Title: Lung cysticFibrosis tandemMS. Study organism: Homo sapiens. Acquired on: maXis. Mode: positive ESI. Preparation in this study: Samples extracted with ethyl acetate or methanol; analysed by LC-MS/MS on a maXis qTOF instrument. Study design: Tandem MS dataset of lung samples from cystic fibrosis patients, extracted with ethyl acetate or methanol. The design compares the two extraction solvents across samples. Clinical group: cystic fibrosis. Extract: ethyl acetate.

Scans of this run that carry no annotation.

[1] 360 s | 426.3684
+++ [> 20 %]: 401.1331 / 387.8490 / 288.9210 / 349.9226 / 253.0693 / 423.1692 / 424.1829 / 385.2069 / 385.8260 / 419.8467 / 367.1976 / 369.3203 / 396.1996 / 417.8313 / 368.2873 / 380.3435 / 321.1223 / 369.2896 / 348.1645 / 197.0422 / 206.0599 / 318.9016

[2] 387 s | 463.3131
+++ [> 20 %]: 287.0338 / 373.2227 / 222.8971 / 419.8386 / 198.0208 / 361.8344 / 133.0838 / 214.8826 / 254.1434 / 424.1789 / 269.0104 / 326.8986 / 256.9101 / 118.0976 / 288.0290 / 351.8568 / 380.2039 / 423.0692 / 455.1263 / 419.0034 / 403.8473 / 289.0124

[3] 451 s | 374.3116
+++ [> 20 %]: 276.0850 / 127.1596 / 158.9629 / 338.0348 / 341.7797 / 317.1810 / 372.1973 / 107.0878 / 219.1057 / 351.1482 / 336.1828 / 210.0285 / 194.0378 / 133.9973 / 305.8539 / 213.0203 / 303.0733 / 224.8798 / 217.9969 / 307.6657 / 305.1549 / 186.0056

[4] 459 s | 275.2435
+++ [> 20 %]: 256.2639 / 257.2652
++ [5–20 %]: 263.9996 / 252.0486 / 228.9588 / 185.8947 / 273.1731 / 254.0677 / 252.8831 / 255.2201 / 213.9217 / 231.9184

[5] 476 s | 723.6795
+++ [> 20 %]: 301.2522 / 301.7534 / 583.0261 / 582.5234 / 583.5266 / 441.8864 / 302.2581
++ [5–20 %]: 442.3866 / 305.2611 / 441.2965 / 310.7478 / 584.5061 / 158.9631 / 442.8895 / 310.7724 / 303.7474 / 378.2012 / 585.0372 / 721.4676 / 450.8953 / 585.5294 / 705.4333

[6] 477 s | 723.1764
+++ [> 20 %]: 301.2510 / 582.5255 / 301.7536 / 583.0239 / 441.8872 / 583.5226
++ [5–20 %]: 302.2563 / 304.2610 / 302.7571 / 441.2961 / 158.9640 / 584.5211 / 305.2639 / 303.7461 / 583.9274 / 158.1000 / 439.1914 / 300.7573 / 443.2898 / 584.0501 / 441.2009 / 235.2079

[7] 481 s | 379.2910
+++ [> 20 %]: 183.0034 / 293.1740 / 298.7905 / 329.1184 / 358.2297 / 167.1449 / 334.3216 / 376.3237 / 314.0955 / 377.3236 / 109.0276 / 354.9388 / 327.1543 / 372.6927 / 313.1935 / 357.1874 / 161.0138 / 175.9330 / 333.1150 / 377.2772 / 308.9129 / 338.2398

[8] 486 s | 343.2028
+++ [> 20 %]: 282.2770 / 94.9615 / 341.6806 / 163.1515 / 109.1025 / 136.1314 / 242.0829 / 147.0521 / 149.0953 / 219.0941 / 163.0906 / 123.0145 / 110.9786 / 175.1107 / 177.1676 / 195.1730 / 341.2909 / 105.0675 / 245.1944 / 301.2546 / 256.1297 / 161.9822

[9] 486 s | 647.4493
+++ [> 20 %]: 343.1942 / 344.1978
++ [5–20 %]: 361.2045 / 362.2133 / 347.1947 / 345.2069 / 327.2192 / 366.2322 / 169.9992 / 178.0850 / 279.0350 / 371.1543 / 364.1773
+ [≤ 5 %]: 424.2162 / 231.0465 / 185.1331 / 319.1116 / 360.1716 / 361.0632 / 363.2062 / 128.9923 / 177.0511

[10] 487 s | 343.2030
+++ [> 20 %]: 305.2452 / 301.7451 / 133.0916 / 171.1295 / 157.0699 / 191.1748 / 269.2276 / 183.0369 / 135.1306 / 287.2316 / 295.2933 / 108.0184 / 337.2236 / 105.0003 / 170.1004 / 191.1418 / 195.1397 / 266.1633 / 210.1441 / 341.1233 / 267.0858 / 164.1518

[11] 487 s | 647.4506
+++ [> 20 %]: 343.1956 / 361.2032 / 344.1984
++ [5–20 %]: 363.1618 / 327.2166 / 342.6964 / 349.1961 / 344.2499 / 347.4193 / 282.2925 / 362.2076
+ [≤ 5 %]: 343.2786 / 365.1342 / 193.0646 / 305.2421 / 336.9898 / 358.1508 / 131.1205 / 323.7310 / 366.2313 / 384.2456 / 555.1910

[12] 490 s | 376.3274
+++ [> 20 %]: 129.0601 / 311.1091 / 287.3306 / 303.2396 / 327.9355 / 373.2420 / 220.9176 / 350.3025 / 355.3736 / 301.9038 / 225.0618 / 351.1743 / 264.1674 / 331.8307 / 161.1324 / 332.2875 / 330.0392 / 182.0063 / 262.0569 / 373.6880 / 260.0897 / 230.9164
